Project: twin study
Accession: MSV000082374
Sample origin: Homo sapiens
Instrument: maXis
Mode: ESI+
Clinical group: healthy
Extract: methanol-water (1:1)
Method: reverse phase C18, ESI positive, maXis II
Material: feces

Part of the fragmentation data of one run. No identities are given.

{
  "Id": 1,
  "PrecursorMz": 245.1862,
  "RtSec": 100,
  "mz_array": [245.1864, 86.0939, 182.1526, 209.1662, 147.1154, 227.1267, 147.0910, 176.0014, 106.9892, 172.0522, 243.1154, 162.0583, 99.0780, 228.0849],
  "intensity_array": [999, 248, 90, 70, 67, 55, 54, 52, 51, 51, 48, 46, 45, 42]
}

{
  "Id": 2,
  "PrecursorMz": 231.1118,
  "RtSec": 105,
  "mz_array": [158.0972, 231.1136, 214.0841, 188.0706, 168.0827, 143.0721, 144.0741, 159.1011, 215.0882, 157.0648, 187.9509, 187.1183, 141.0422, 192.9469],
  "intensity_array": [999, 767, 679, 233, 137, 126, 108, 86, 81, 63, 63, 57, 54, 51]
}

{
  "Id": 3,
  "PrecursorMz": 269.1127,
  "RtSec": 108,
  "mz_array": [205.1000, 178.0883, 197.1289, 223.1075, 136.0781, 134.0957, 267.1523, 179.0787, 208.1101, 200.9932, 135.0943, 177.9154, 228.0259, 84.0451],
  "intensity_array": [999, 813, 626, 386, 306, 300, 266, 220, 220, 213, 206, 206, 206, 200]
}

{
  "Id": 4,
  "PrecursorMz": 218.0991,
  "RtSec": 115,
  "mz_array": [122.0397, 113.0370, 170.0713, 161.0679, 104.0309, 84.9596, 195.0667, 161.0475, 163.0614, 161.2087, 195.0441, 188.0255, 179.0681, 97.0683],
  "intensity_array": [999, 524, 330, 228, 195, 148, 148, 145, 132, 119, 119, 112, 102, 99]
}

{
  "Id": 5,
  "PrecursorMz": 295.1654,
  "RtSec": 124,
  "mz_array": [295.1669, 195.1131, 101.0591, 137.0784, 196.1114, 177.1021, 86.1043, 121.0764, 136.0705, 86.0911, 127.0877, 186.0665, 133.0778, 208.0642],
  "intensity_array": [999, 215, 78, 48, 48, 44, 43, 40, 39, 34, 34, 34, 32, 22]
}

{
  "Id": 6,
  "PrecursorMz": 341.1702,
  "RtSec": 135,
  "mz_array": [341.1737, 241.1191, 205.0958, 149.0709, 86.0972, 187.0835, 136.0764, 166.0511, 257.1300, 127.0371, 110.0703, 161.0694, 169.0974, 246.0854],
  "intensity_array": [999, 216, 169, 167, 156, 154, 136, 122, 107, 105, 100, 98, 96, 89]
}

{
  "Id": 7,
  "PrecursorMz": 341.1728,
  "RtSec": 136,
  "mz_array": [341.1721, 205.0975, 123.0541, 161.0711, 187.0848, 157.1311, 322.1568, 336.1863, 101.1094, 86.0965, 224.1293, 312.1552, 239.1319, 332.0953],
  "intensity_array": [999, 116, 80, 71, 66, 60, 50, 48, 47, 46, 46, 43, 42, 42]
}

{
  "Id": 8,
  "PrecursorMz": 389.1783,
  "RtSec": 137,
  "mz_array": [389.1789, 86.0964, 120.0796, 247.1151, 196.0960, 110.0690, 116.0706, 126.0872, 272.1573, 147.0435, 134.0945, 210.1264, 256.1621, 271.0920],
  "intensity_array": [999, 133, 116, 112, 103, 89, 72, 58, 58, 57, 55, 55, 55, 54]
}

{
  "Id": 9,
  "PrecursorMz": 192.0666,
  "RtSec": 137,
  "mz_array": [146.0593, 192.0645, 128.0463, 147.0650, 159.1832, 133.0919, 149.0826, 188.0126, 120.0815, 90.0644, 122.0637, 105.9673, 132.0457],
  "intensity_array": [999, 451, 141, 82, 70, 67, 63, 63, 61, 59, 57, 48, 40]
}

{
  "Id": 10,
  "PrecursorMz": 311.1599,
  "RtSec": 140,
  "mz_array": [311.1599, 309.1814, 209.1280, 211.1069, 193.0945, 101.0583, 97.0263, 212.1066, 309.1393, 147.0946, 209.1002, 111.0542],
  "intensity_array": [999, 741, 158, 76, 66, 48, 44, 35, 32, 32, 31, 30]
}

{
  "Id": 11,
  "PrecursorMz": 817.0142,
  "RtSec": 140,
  "mz_array": [421.0013, 419.0039, 417.9940, 221.0167, 422.9974, 238.9859, 416.9959, 420.0078, 815.4096, 417.4952, 422.0043, 219.0172, 240.9803, 415.2151],
  "intensity_array": [999, 967, 266, 188, 188, 173, 173, 148, 142, 108, 96, 94, 88, 74]
}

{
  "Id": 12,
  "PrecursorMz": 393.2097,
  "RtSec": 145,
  "mz_array": [393.2119, 84.0808, 84.0438, 116.0696, 391.1603, 136.0745, 86.0927, 132.0957, 391.2347, 88.0400, 277.1237, 270.1374, 224.1121, 278.0677],
  "intensity_array": [999, 219, 201, 201, 177, 151, 146, 128, 123, 120, 120, 117, 112, 110]
}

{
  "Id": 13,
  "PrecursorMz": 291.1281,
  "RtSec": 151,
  "mz_array": [291.1263, 152.0605, 269.1158, 139.0513, 247.1033, 207.0533, 181.0331, 86.0971, 84.0782, 145.0168, 203.0851, 163.0291, 225.0640, 252.7579],
  "intensity_array": [999, 187, 162, 151, 151, 147, 105, 95, 94, 92, 85, 77, 72, 70]
}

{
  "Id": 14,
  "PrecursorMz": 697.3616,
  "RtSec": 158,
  "mz_array": [697.3608, 89.0590, 133.0837, 177.1093, 679.4244, 120.0820, 180.0986, 136.0669, 164.0657, 337.1682, 679.4099, 636.3867, 243.1237, 166.0918],
  "intensity_array": [999, 34, 19, 13, 10, 9, 8, 8, 6, 6, 6, 6, 5, 5]
}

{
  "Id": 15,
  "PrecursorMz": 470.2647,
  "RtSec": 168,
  "mz_array": [470.2654, 345.1807, 346.1870, 211.1229, 344.1718, 285.1605, 272.1547, 126.0904, 197.1069, 286.1681, 166.0856, 225.1380, 198.1170, 271.1413],
  "intensity_array": [999, 636, 140, 133, 132, 109, 73, 72, 61, 57, 57, 57, 56, 51]
}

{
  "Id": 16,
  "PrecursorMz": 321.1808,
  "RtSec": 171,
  "mz_array": [303.1704, 168.1010, 321.1825, 178.0850, 196.0958, 275.1735, 293.1849, 150.0903, 108.0805, 304.1752, 304.1177, 126.0914, 136.0750, 294.1924],
  "intensity_array": [999, 972, 959, 606, 605, 353, 342, 306, 209, 205, 166, 152, 118, 90]
}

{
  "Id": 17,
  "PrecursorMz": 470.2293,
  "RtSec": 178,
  "mz_array": [345.1454, 470.2297, 346.1466, 347.1576, 180.1021, 468.3118, 467.2558, 287.1423, 317.1506, 301.1576],
  "intensity_array": [999, 278, 169, 77, 55, 50, 46, 45, 44, 42]
}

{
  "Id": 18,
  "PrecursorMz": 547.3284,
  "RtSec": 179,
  "mz_array": [547.3289, 298.1698, 545.3115, 225.1355, 297.1570, 422.2415, 180.0932, 271.1425, 299.1704, 213.1378, 210.1136, 423.2575, 298.1079, 198.1121],
  "intensity_array": [999, 433, 289, 241, 241, 193, 165, 138, 130, 120, 118, 116, 114, 110]
}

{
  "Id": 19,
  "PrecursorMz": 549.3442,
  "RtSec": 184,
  "mz_array": [549.3449, 299.1763, 300.1829, 547.3289, 225.1389, 301.1888, 425.2671, 424.2613, 197.1068, 226.1448, 271.1442, 426.2757, 195.0916, 211.1227],
  "intensity_array": [999, 604, 481, 218, 150, 143, 109, 72, 44, 43, 41, 38, 38, 36]
}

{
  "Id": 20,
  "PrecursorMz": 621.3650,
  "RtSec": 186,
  "mz_array": [371.1967, 621.3671, 372.2034, 373.2118, 498.2955, 211.1237, 285.1606, 212.1306, 225.1416, 374.2123, 496.2801, 197.1089, 226.1480, 345.1779],
  "intensity_array": [999, 894, 853, 579, 320, 299, 168, 151, 150, 121, 109, 102, 96, 94]
}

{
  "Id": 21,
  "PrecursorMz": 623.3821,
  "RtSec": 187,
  "mz_array": [373.2144, 623.3799, 372.2033, 621.3674, 374.2175, 498.2964, 371.1955, 211.1207, 285.1578, 166.0858, 194.1192, 225.1387, 212.1307, 345.1819],
  "intensity_array": [999, 965, 324, 320, 271, 269, 252, 153, 149, 133, 110, 105, 101, 86]
}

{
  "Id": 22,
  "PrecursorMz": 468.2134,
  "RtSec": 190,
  "mz_array": [468.2147, 408.1921, 130.0645, 81.0683, 299.1412, 348.1752, 212.1076, 290.1269, 343.1253, 365.1848, 180.0993, 291.1456, 375.1353, 170.0844],
  "intensity_array": [999, 415, 239, 233, 230, 217, 182, 179, 175, 169, 160, 147, 147, 144]
}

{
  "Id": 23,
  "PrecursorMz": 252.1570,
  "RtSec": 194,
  "mz_array": [252.1588, 245.1476, 211.0971, 213.0725, 140.0451, 154.0867, 128.9655, 161.0978, 216.1325, 189.0740, 229.9206, 247.0987, 139.9881, 191.0814],
  "intensity_array": [999, 104, 97, 97, 88, 85, 82, 82, 75, 72, 72, 66, 60, 57]
}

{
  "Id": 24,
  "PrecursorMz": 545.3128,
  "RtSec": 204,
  "mz_array": [421.2367, 545.3134, 420.2263, 361.2082, 347.2009, 422.2342, 348.2140, 346.1981, 344.1756, 318.1655, 360.1943, 362.2169, 299.1559, 254.1360],
  "intensity_array": [999, 836, 753, 461, 393, 386, 321, 205, 199, 181, 158, 158, 127, 111]
}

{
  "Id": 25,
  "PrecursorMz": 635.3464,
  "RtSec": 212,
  "mz_array": [589.3036, 590.3044, 345.1453, 465.2261, 464.2202, 346.1924, 348.2113, 301.1500, 346.1520, 591.3061, 299.1364, 180.1019, 466.2335, 347.1941],
  "intensity_array": [999, 392, 316, 253, 200, 124, 102, 99, 88, 87, 77, 75, 71, 58]
}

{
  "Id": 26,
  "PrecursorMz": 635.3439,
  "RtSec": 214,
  "mz_array": [589.3002, 346.1913, 299.1384, 406.2108, 333.1872, 347.1960, 590.3066, 301.1549, 346.1549, 302.1572, 208.1244, 270.1254, 464.2165, 334.1873],
  "intensity_array": [999, 561, 374, 352, 336, 333, 330, 279, 263, 212, 206, 174, 174, 171]
}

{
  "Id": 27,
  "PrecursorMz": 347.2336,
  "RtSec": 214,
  "mz_array": [347.2338, 175.0872, 130.0630, 149.0710, 218.0820, 244.2077, 287.2079, 192.0637, 221.0861, 161.0696, 159.0670, 186.0894, 330.2092, 222.0997],
  "intensity_array": [999, 358, 211, 145, 117, 101, 101, 85, 71, 66, 64, 64, 62, 57]
}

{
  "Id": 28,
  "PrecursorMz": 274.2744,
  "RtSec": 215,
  "mz_array": [274.2759, 111.1180, 207.0980, 173.0124, 215.0820, 183.1107, 83.0856, 133.1004, 262.1527, 102.0546, 142.0710, 145.1040, 165.9650, 221.0297],
  "intensity_array": [999, 174, 174, 139, 139, 114, 109, 109, 109, 104, 99, 99, 99, 70]
}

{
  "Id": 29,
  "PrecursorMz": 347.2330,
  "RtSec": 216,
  "mz_array": [347.2341, 221.0935, 175.0873, 130.0638, 159.0661, 149.0707, 218.0776, 287.2137, 158.0620, 330.2034, 171.0961, 180.1012, 186.0863, 244.2094],
  "intensity_array": [999, 263, 235, 207, 171, 151, 151, 144, 109, 79, 76, 68, 52, 50]
}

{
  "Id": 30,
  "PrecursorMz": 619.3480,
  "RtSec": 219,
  "mz_array": [202.0843, 619.3393, 315.1666, 617.3276, 180.1038, 316.1745, 327.1645, 203.0874, 313.1533, 325.1569, 148.0744, 368.1704, 181.1003, 314.1627],
  "intensity_array": [999, 957, 858, 567, 397, 352, 271, 207, 180, 161, 120, 101, 91, 91]
}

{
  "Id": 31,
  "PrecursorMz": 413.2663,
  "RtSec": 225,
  "mz_array": [413.2615, 251.1659, 385.1913, 135.1191, 232.1573, 301.1503, 157.0963, 381.3419, 316.0490, 128.1161, 195.1433, 95.0861, 177.1306, 235.0897],
  "intensity_array": [999, 105, 78, 70, 70, 66, 62, 62, 60, 58, 56, 54, 54, 54]
}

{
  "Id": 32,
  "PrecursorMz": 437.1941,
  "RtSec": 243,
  "mz_array": [437.1956, 321.2425, 177.1722, 172.0870, 323.1441, 303.1022, 136.1030, 168.0961, 177.1302, 273.2253, 221.1382, 267.1478, 269.2022, 421.2958],
  "intensity_array": [999, 66, 61, 47, 44, 43, 40, 39, 37, 37, 36, 35, 35, 35]
}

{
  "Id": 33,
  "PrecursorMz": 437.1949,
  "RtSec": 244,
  "mz_array": [437.1960, 378.2329, 119.0826, 269.1624, 171.1173, 294.0559, 127.1120, 130.8882, 137.0677, 224.0895, 123.0772, 137.0971, 175.1117, 306.1470],
  "intensity_array": [999, 114, 93, 88, 85, 79, 73, 73, 73, 70, 67, 67, 67, 67]
}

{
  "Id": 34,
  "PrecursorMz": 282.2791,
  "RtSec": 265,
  "mz_array": [282.2821, 252.2694, 86.0648, 250.2469, 91.0533, 94.0644, 137.1367, 266.2554, 277.0939, 97.9920, 249.1213, 247.2509, 111.1153],
  "intensity_array": [999, 210, 132, 132, 127, 102, 102, 93, 93, 88, 88, 68, 54]
}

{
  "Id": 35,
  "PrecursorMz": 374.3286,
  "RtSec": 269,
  "mz_array": [374.3290, 255.2318, 256.2343, 251.1537, 357.2878],
  "intensity_array": [999, 754, 100, 52, 42]
}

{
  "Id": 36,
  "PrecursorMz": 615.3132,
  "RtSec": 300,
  "mz_array": [315.1648, 615.3177, 327.1679, 202.0838, 311.1406, 301.1568, 148.0731, 203.0773, 313.1508, 316.1804, 613.2965, 331.1684, 299.1198, 534.2648],
  "intensity_array": [999, 994, 681, 522, 152, 135, 116, 116, 111, 106, 101, 84, 75, 75]
}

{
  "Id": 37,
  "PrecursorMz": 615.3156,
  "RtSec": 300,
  "mz_array": [615.3168, 315.1690, 327.1697, 202.0822, 613.2940, 180.1005, 313.1507, 325.1538, 316.1706, 357.1288, 613.3562, 103.0402, 183.0526, 279.1681],
  "intensity_array": [999, 694, 460, 454, 305, 282, 217, 208, 188, 185, 156, 152, 133, 133]
}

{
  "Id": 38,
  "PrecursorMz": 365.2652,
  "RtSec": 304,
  "mz_array": [363.2573, 212.1132, 170.0026, 115.9634, 339.2164, 243.0905, 279.2342, 355.2000, 237.0752, 267.0762, 322.2331, 359.2499, 255.2181],
  "intensity_array": [999, 823, 793, 734, 734, 705, 647, 647, 588, 588, 558, 500, 441]
}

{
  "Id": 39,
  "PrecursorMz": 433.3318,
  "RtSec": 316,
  "mz_array": [433.3329, 273.2215, 415.3219, 255.2113, 416.3255, 274.2250, 357.2795, 161.1314, 147.1190, 159.1153, 397.3084, 173.1351],
  "intensity_array": [999, 929, 606, 308, 216, 180, 83, 55, 51, 46, 43, 40]
}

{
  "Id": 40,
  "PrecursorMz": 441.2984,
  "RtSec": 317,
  "mz_array": [441.3000, 165.0911, 273.1522, 135.1184, 317.0021, 149.0904, 213.1631, 193.1505, 269.2169, 310.6969, 83.0847, 91.0550, 417.2696, 95.0751],
  "intensity_array": [999, 90, 85, 81, 81, 74, 70, 67, 65, 65, 61, 61, 61, 56]
}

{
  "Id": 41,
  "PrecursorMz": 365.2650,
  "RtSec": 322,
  "mz_array": [365.2675, 121.0961, 317.1965, 125.0758, 177.1426, 329.1173, 77.0026, 363.2528, 123.0437, 124.0920, 348.2937],
  "intensity_array": [999, 177, 110, 102, 102, 102, 93, 93, 88, 80, 75]
}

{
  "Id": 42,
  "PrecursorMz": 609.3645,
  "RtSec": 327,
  "mz_array": [609.3649, 551.3561, 169.0430, 317.1199, 496.1121, 226.1758, 577.3292, 223.0586, 308.8958, 301.2122, 573.3541, 606.4256, 276.0809, 379.1684],
  "intensity_array": [999, 147, 43, 42, 42, 41, 38, 37, 37, 35, 35, 35, 34, 34]
}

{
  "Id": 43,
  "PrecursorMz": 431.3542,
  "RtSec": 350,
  "mz_array": [431.3548, 151.0757, 221.1189, 217.1244, 413.3466, 205.1205, 152.0775, 231.1377, 203.1067, 191.1047, 177.0873, 414.3449, 222.1190, 165.0878],
  "intensity_array": [999, 830, 265, 166, 152, 138, 109, 93, 79, 74, 66, 64, 58, 49]
}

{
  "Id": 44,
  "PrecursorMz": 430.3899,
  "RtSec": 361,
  "mz_array": [430.3906, 311.2953, 428.3771, 312.2990, 85.0302],
  "intensity_array": [999, 532, 162, 135, 38]
}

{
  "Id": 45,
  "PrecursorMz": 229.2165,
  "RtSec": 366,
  "mz_array": [229.2173, 103.0776, 83.0842, 174.0296, 85.0982, 186.9967, 83.0495, 177.1375, 212.0870, 84.0939, 96.0902, 181.1576, 118.9662, 91.0499],
  "intensity_array": [999, 64, 63, 53, 50, 48, 45, 44, 44, 42, 42, 41, 37, 31]
}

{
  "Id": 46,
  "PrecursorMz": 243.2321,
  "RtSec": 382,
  "mz_array": [243.2326, 85.1008, 224.2072, 83.0554, 163.1443, 112.0727, 177.1678, 198.0242, 121.1002, 187.1250, 209.1953, 139.1137, 97.0648, 195.1745],
  "intensity_array": [999, 84, 84, 73, 67, 64, 58, 58, 56, 56, 56, 52, 51, 49]
}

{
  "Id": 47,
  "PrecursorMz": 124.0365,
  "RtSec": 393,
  "mz_array": [124.0369, 88.9977, 97.0094],
  "intensity_array": [999, 764, 509]
}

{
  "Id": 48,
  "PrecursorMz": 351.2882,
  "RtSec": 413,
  "mz_array": [349.2701, 272.1237, 155.0337, 349.2337, 203.0190, 221.1471, 141.0535, 309.1964, 207.1041, 224.0964, 349.1552, 331.2211, 181.0163, 275.0736],
  "intensity_array": [999, 860, 722, 638, 583, 555, 527, 527, 500, 500, 500, 472, 444, 389]
}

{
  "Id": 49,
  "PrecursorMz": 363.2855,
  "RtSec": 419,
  "mz_array": [363.2863, 361.2403, 169.2030, 123.0412, 223.1480, 164.0772, 361.2800, 269.1689, 275.2041, 211.0889, 360.2323, 263.3161, 350.3364, 358.7355],
  "intensity_array": [999, 30, 23, 19, 17, 16, 16, 13, 13, 12, 12, 10, 10, 9]
}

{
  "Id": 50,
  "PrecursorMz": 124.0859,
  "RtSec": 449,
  "mz_array": [124.0844, 83.0627, 83.9966, 95.0501, 107.0602, 116.9726],
  "intensity_array": [999, 169, 164, 164, 68, 55]
}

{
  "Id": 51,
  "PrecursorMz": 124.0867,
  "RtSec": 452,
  "mz_array": [124.0850, 83.0602],
  "intensity_array": [999, 158]
}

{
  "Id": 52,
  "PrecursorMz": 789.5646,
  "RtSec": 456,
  "mz_array": [789.5667, 397.2754, 415.2799, 358.2925, 398.2828, 416.2863, 124.0845, 785.4307, 209.1402, 109.1052, 191.0240, 189.1637, 179.0207, 583.3872],
  "intensity_array": [999, 420, 307, 81, 73, 65, 63, 63, 57, 52, 51, 49, 44, 44]
}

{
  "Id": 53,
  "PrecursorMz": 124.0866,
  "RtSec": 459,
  "mz_array": [124.0880, 84.0296, 83.0601],
  "intensity_array": [999, 102, 94]
}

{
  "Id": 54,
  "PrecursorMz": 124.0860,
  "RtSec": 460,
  "mz_array": [124.0844, 105.0697],
  "intensity_array": [999, 61]
}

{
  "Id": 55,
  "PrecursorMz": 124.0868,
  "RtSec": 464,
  "mz_array": [124.0878, 83.0596],
  "intensity_array": [999, 102]
}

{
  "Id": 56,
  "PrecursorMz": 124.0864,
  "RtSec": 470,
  "mz_array": [124.0860, 124.0379, 123.0884],
  "intensity_array": [999, 201, 164]
}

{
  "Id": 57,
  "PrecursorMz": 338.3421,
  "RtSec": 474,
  "mz_array": [338.3454, 321.3220, 170.1549, 135.1187, 97.0999, 86.0577, 142.1372, 96.0905, 163.1453, 109.1041, 101.0768, 234.2292, 99.0799, 156.1368],
  "intensity_array": [999, 325, 295, 202, 164, 135, 126, 118, 118, 110, 105, 97, 93, 93]
}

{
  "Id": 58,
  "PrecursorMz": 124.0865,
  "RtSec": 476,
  "mz_array": [124.0863, 93.9536],
  "intensity_array": [999, 70]
}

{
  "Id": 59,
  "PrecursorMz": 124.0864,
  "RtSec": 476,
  "mz_array": [124.0885, 83.0605],
  "intensity_array": [999, 71]
}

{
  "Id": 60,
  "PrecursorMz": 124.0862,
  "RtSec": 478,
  "mz_array": [124.0870, 105.0330],
  "intensity_array": [999, 27]
}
